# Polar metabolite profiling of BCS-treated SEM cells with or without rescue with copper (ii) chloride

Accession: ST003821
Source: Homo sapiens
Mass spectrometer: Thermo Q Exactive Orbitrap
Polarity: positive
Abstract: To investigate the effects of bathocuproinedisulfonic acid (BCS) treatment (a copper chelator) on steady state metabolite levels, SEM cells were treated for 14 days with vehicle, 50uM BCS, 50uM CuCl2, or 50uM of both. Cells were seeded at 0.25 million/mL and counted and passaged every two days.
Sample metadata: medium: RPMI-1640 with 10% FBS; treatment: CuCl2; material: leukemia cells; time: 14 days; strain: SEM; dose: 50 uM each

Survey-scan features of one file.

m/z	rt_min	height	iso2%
187.108	8.62	1.7e5	-
226.993	8.62	1.4e5	-
466.046	8.62	1.4e5	-
348.068	8.62	1.3e5	-
415.083	8.62	1.1e5	-
382.133	8.62	1.1e5	-
346.123	8.62	1.0e5	-
72.081	8.62	8.6e4	-
664.454	8.62	7.3e4	-
288.055	8.64	5.9e5	-
274.092	8.64	5.2e5	-
292.102	8.64	3.7e5	-
197.056	8.64	1.9e5	-
84.044	8.64	1.6e5	-
287.058	8.64	1.5e5	-
462.088	8.64	1.3e5	-
366.031	8.64	1.3e5	-
255.058	8.64	1.3e5	-
441.269	8.64	1.0e5	-
144.102	8.64	9.7e4	-
173.117	8.64	6.0e4	-
247.093	8.67	2.5e5	-
393.101	8.67	2.5e5	-
441.170	8.67	2.3e5	-
371.048	8.67	2.1e5	-
401.212	8.67	2.0e5	-
176.092	8.67	1.9e5	-
384.055	8.67	1.8e5	-
124.079	8.67	1.3e5	-
115.075	8.67	1.3e5	-
328.110	8.67	9.3e4	-
234.149	8.67	9.3e4	-
279.179	8.67	7.8e4	-
197.154	8.67	6.4e4	-
362.073	8.69	6.4e5	-
379.029	8.69	6.2e5	-
90.055	8.69	6.2e5	-
124.073	8.69	5.1e5	-
459.149	8.69	5.0e5	-
366.131	8.69	4.1e5	-
374.073	8.69	4.0e5	-
196.064	8.69	3.8e5	-
397.039	8.69	3.5e5	-
464.159	8.69	2.8e5	-
131.331	8.69	2.0e5	-
378.046	8.69	1.9e5	-
395.002	8.69	1.5e5	-
332.146	8.69	1.5e5	-
401.024	8.69	1.5e5	-
294.099	8.69	1.4e5	-
328.010	8.69	1.4e5	-
167.045	8.69	1.4e5	-
317.181	8.69	1.4e5	-
323.077	8.69	1.3e5	-
414.122	8.69	1.2e5	-
426.123	8.69	1.1e5	-
143.107	8.69	1.0e5	-
181.122	8.69	8.9e4	-
788.609	8.69	8.8e4	-
357.117	8.72	7.1e5	-
385.051	8.72	6.5e5	-
537.100	8.72	3.9e5	-
306.098	8.72	3.8e5	-
471.149	8.72	3.7e5	-
233.113	8.72	3.4e5	-
305.066	8.72	3.3e5	-
132.806	8.72	1.9e5	-
125.071	8.72	1.8e5	-
521.119	8.72	1.8e5	-
392.084	8.72	1.7e5	-
116.107	8.72	1.6e5	-
524.160	8.72	1.5e5	-
470.061	8.72	1.5e5	-
226.159	8.72	1.2e5	-
330.008	8.72	1.0e5	-
461.091	8.72	8.1e4	-
179.064	8.72	7.0e4	-
133.063	8.74	7.8e5	-
343.152	8.74	5.1e5	-
149.044	8.74	4.9e5	-
184.081	8.74	3.2e5	-
475.017	8.74	2.8e5	-
98.984	8.74	2.5e5	-
536.107	8.74	1.6e5	-
612.976	8.74	1.6e5	-
117.091	8.74	1.6e5	-
419.021	8.74	1.3e5	-
133.101	8.74	1.2e5	-
107.070	8.74	1.2e5	-
253.180	8.74	1.1e5	-
206.102	8.74	9.1e4	-
421.320	8.74	9.0e4	-
476.138	8.74	8.1e4	-
681.476	8.74	8.1e4	-
130.123	8.74	7.9e4	-
172.141	8.74	7.0e4	-
430.134	8.77	2.9e5	-
309.226	8.77	1.5e5	-
203.062	8.77	1.2e5	-
357.060	8.77	1.1e5	-
71.072	8.77	1.0e5	-
213.094	8.77	9.0e4	-
396.197	8.77	8.2e4	-
223.096	8.77	7.2e4	-
87.044	8.77	6.7e4	-
565.996	8.79	2.7e5	-
260.137	8.79	2.1e5	-
156.077	8.79	1.9e5	-
536.165	8.79	1.7e5	-
287.076	8.79	1.3e5	-
247.226	8.79	1.1e5	-
758.213	8.79	9.0e4	-
251.124	8.81	3.9e5	-
454.124	8.81	2.0e5	-
249.185	8.81	1.8e5	-
168.123	8.81	1.4e5	-
193.159	8.81	1.3e5	-
276.195	8.81	1.1e5	-
477.367	8.81	1.0e5	-
131.118	8.81	1.0e5	-
169.122	8.81	8.9e4	-
230.175	8.81	8.5e4	-
208.169	8.81	8.0e4	-
457.303	8.81	7.0e4	-
296.065	8.84	5.6e5	-
432.142	8.84	4.3e5	-
133.074	8.84	3.7e5	-
98.984	8.84	3.6e5	-
135.096	8.84	2.5e5	-
375.197	8.84	2.1e5	-
71.073	8.84	1.9e5	-
316.162	8.84	1.9e5	-
256.105	8.84	1.6e5	-
237.169	8.84	1.6e5	-
177.055	8.84	1.5e5	-
445.382	8.84	1.4e5	-
188.128	8.84	1.3e5	-
428.383	8.84	1.3e5	-
309.129	8.84	1.2e5	-
112.076	8.84	1.2e5	-
79.021	8.84	1.2e5	-
468.119	8.84	1.2e5	-
435.217	8.84	1.2e5	-
413.020	8.84	1.1e5	-
114.066	8.84	1.1e5	-
235.169	8.84	9.4e4	-
469.196	8.84	8.1e4	-
198.112	8.84	6.4e4	-
284.106	8.86	4.2e5	-
676.056	8.86	2.2e5	-
260.132	8.86	2.0e5	-
283.109	8.86	1.5e5	-
120.044	8.86	1.2e5	-
139.018	8.86	1.1e5	-
156.102	8.86	1.0e5	-
231.047	8.86	9.6e4	-
436.340	8.86	8.8e4	-
295.210	8.86	8.3e4	-
179.107	8.86	8.0e4	-
362.083	8.89	5.3e5	-
294.109	8.89	3.3e5	-
164.092	8.89	2.4e5	-
414.063	8.89	1.7e5	-
155.045	8.89	1.5e5	-
361.086	8.89	1.2e5	-
277.102	8.89	1.2e5	-
73.065	8.89	1.2e5	-
118.065	8.89	1.1e5	-
401.987	8.89	8.4e4	-
174.992	8.89	8.0e4	-
222.097	8.89	7.9e4	-
157.086	8.89	7.6e4	-
133.084	8.89	7.3e4	-
175.072	8.91	3.4e5	-
688.107	8.91	1.6e5	-
254.108	8.91	1.3e5	-
152.128	8.91	1.2e5	-
123.092	8.91	9.3e4	-
357.079	8.91	8.9e4	-
252.159	8.91	7.9e4	-
684.196	8.91	7.5e4	-
174.149	8.91	6.6e4	-
180.102	8.91	6.5e4	-
89.071	8.91	6.4e4	-
345.075	8.94	3.0e5	-
499.215	8.94	1.9e5	-
287.221	8.94	9.6e4	-
198.185	8.94	8.9e4	-
221.138	8.94	7.1e4	-
226.071	8.94	6.9e4	-
194.052	8.96	1.9e5	-
543.976	8.96	1.3e5	-
484.106	8.96	1.1e5	-
234.097	8.96	6.2e4	-
152.016	8.96	6.2e4	-
279.180	8.96	6.0e4	-
405.208	8.99	3.6e5	-
501.066	8.99	2.8e5	-
273.018	8.99	1.5e5	-
626.076	8.99	1.4e5	-
361.050	8.99	1.0e5	-
253.032	8.99	9.9e4	-
539.022	8.99	9.9e4	-
182.052	8.99	9.3e4	-
110.027	9.01	8.1e5	-
523.048	9.01	5.8e5	-
773.070	9.01	5.6e5	-
398.031	9.01	5.5e5	-
339.107	9.01	3.5e5	-
312.092	9.01	2.9e5	-
173.056	9.01	2.8e5	-
167.048	9.01	2.3e5	-
72.081	9.01	1.8e5	-
108.011	9.01	1.7e5	-
775.066	9.01	1.6e5	-
143.048	9.01	1.5e5	-
376.050	9.01	1.2e5	-
795.053	9.01	1.1e5	-
381.145	9.01	1.1e5	-
525.044	9.01	9.7e4	-
420.014	9.04	1.7e5	-
127.021	9.04	1.7e5	-
192.040	9.06	1.5e5	-
395.993	9.06	1.2e5	-
127.019	9.06	1.1e5	-
215.074	9.06	1.0e5	-
178.123	9.06	6.7e4	-
356.167	9.06	6.4e4	-
173.044	9.09	2.7e5	-
438.219	9.09	1.4e5	-
129.147	9.09	1.2e5	-
664.453	9.09	1.1e5	-
185.960	9.09	1.1e5	-
367.003	9.09	9.4e4	-
156.138	9.09	8.8e4	-
277.200	9.09	8.1e4	-
245.194	9.09	7.8e4	-
130.056	9.11	6.1e5	-
130.042	9.11	3.1e5	-
316.125	9.11	2.6e5	-
316.054	9.11	2.2e5	-
85.052	9.11	1.8e5	-
419.086	9.11	1.3e5	-
112.039	9.11	1.3e5	-
125.096	9.11	1.1e5	-
213.123	9.11	1.0e5	-
462.146	9.11	8.8e4	-
136.076	9.11	8.7e4	-
188.092	9.11	7.1e4	-
174.112	9.11	7.1e4	-
352.320	9.11	7.0e4	-
151.048	9.13	7.9e5	-
185.032	9.13	5.7e5	-
152.032	9.13	4.6e5	-
358.163	9.13	3.8e5	-
315.127	9.13	2.3e5	-
130.773	9.13	1.8e5	-
233.174	9.13	1.6e5	-
212.091	9.13	1.2e5	-
229.118	9.13	1.2e5	-
388.341	9.13	1.1e5	-
279.093	9.13	1.0e5	-
85.028	9.13	9.9e4	-
175.123	9.13	9.5e4	-
337.094	9.13	9.1e4	-
131.047	9.16	7.1e5	-
191.040	9.16	6.5e5	-
225.054	9.16	4.5e5	-
83.060	9.16	3.1e5	-
95.102	9.16	1.8e5	-
151.112	9.16	1.3e5	-
200.165	9.16	1.2e5	-
196.126	9.16	1.1e5	-
186.149	9.16	1.0e5	-
75.031	9.16	1.0e5	-
141.051	9.16	1.0e5	-
386.161	9.16	8.9e4	-
254.175	9.16	7.6e4	-
111.117	9.16	6.5e4	-
174.992	9.16	6.4e4	-
205.129	9.18	8.0e5	-
129.332	9.18	1.8e5	-
809.517	9.18	1.7e5	-
315.114	9.18	1.6e5	-
209.154	9.18	1.4e5	-
542.068	9.18	1.3e5	-
290.268	9.18	1.2e5	-
377.201	9.18	1.1e5	-
118.123	9.18	8.7e4	-
210.072	9.18	8.2e4	-
313.175	9.18	7.6e4	-
119.086	9.18	7.5e4	-
342.102	9.21	8.0e5	-
686.091	9.21	7.0e5	-
724.077	9.21	1.1e5	-
283.078	9.21	1.0e5	-
253.154	9.21	1.0e5	-
123.117	9.21	9.0e4	-
213.148	9.21	8.3e4	-
308.069	9.21	8.2e4	-
185.117	9.21	8.2e4	-
172.141	9.21	7.2e4	-
197.154	9.21	6.2e4	-
73.790	9.23	2.8e5	-
175.090	9.23	1.2e5	-
172.169	9.23	1.0e5	-
73.789	9.23	7.9e4	-
126.102	9.23	7.1e4	-
275.257	9.23	6.9e4	-
236.112	9.23	6.7e4	-
332.998	9.23	6.3e4	-
123.055	9.26	6.5e5	-
136.062	9.26	3.7e5	-
220.081	9.26	2.6e5	-
249.108	9.26	2.0e5	-
347.057	9.26	1.9e5	-
544.174	9.26	6.6e4	-
332.561	9.28	6.8e5	-
190.119	9.28	2.3e5	-
235.634	9.28	2.1e5	-
358.367	9.28	1.7e5	-
304.161	9.28	1.2e5	-
259.092	9.28	1.2e5	-
433.093	9.28	8.9e4	-
193.155	9.28	8.7e4	-
522.251	9.28	8.4e4	-
194.102	9.28	8.4e4	-
221.138	9.28	7.9e4	-
301.113	9.28	7.6e4	-
339.026	9.28	7.3e4	-
179.107	9.28	6.4e4	-
139.123	9.28	6.0e4	-
177.160	9.31	4.9e5	-
389.176	9.31	2.2e5	-
367.092	9.31	1.9e5	-
302.243	9.31	1.4e5	-
237.196	9.31	1.3e5	-
176.092	9.31	1.3e5	-
285.069	9.31	1.3e5	-
457.129	9.31	1.1e5	-
157.061	9.31	9.7e4	-
198.185	9.31	9.6e4	-
319.019	9.31	9.1e4	-
316.176	9.31	9.0e4	-
519.259	9.31	8.8e4	-
428.383	9.31	7.6e4	-
182.027	9.31	7.3e4	-
198.124	9.31	6.6e4	-
177.025	9.33	7.5e5	-
334.089	9.33	5.9e5	-
171.017	9.33	3.5e5	-
74.023	9.33	2.2e5	-
134.058	9.33	2.1e5	-
287.083	9.33	1.7e5	-
212.091	9.33	1.3e5	-
303.060	9.33	1.2e5	-
192.999	9.33	1.1e5	-
441.269	9.33	9.9e4	-
309.065	9.33	9.6e4	-
192.087	9.33	7.7e4	-
231.097	9.33	7.3e4	-
250.988	9.33	7.1e4	-
723.508	9.33	6.5e4	-
473.118	9.36	1.7e5	-
211.038	9.36	1.7e5	-
191.066	9.36	1.1e5	-
323.144	9.36	9.5e4	-
321.078	9.36	8.9e4	-
203.055	9.36	8.6e4	-
345.125	9.36	6.8e4	-
664.454	9.36	6.7e4	-
295.057	9.36	6.5e4	-
263.074	9.38	1.6e5	-
259.042	9.38	1.0e5	-
319.063	9.38	6.3e4	-
253.180	9.38	6.2e4	-
212.053	9.41	4.5e5	-
172.060	9.41	2.3e5	-
164.055	9.41	2.1e5	-
361.171	9.41	1.8e5	-
233.077	9.41	1.7e5	-
247.044	9.41	9.5e4	-
255.058	9.41	9.1e4	-
250.092	9.41	8.0e4	-
457.157	9.41	7.5e4	-
238.091	9.43	1.2e5	-
336.022	9.43	9.8e4	-
208.081	9.43	9.1e4	-
326.095	9.43	8.9e4	-
304.113	9.43	8.3e4	-
75.055	9.43	7.8e4	-
154.086	9.46	7.5e4	-
436.341	9.46	6.7e4	-
537.041	9.48	5.9e5	18
101.060	9.48	4.7e5	-
100.076	9.48	2.9e5	-
245.077	9.48	1.2e5	-
377.049	9.48	1.0e5	-
134.045	9.48	9.7e4	-
294.082	9.48	7.8e4	-
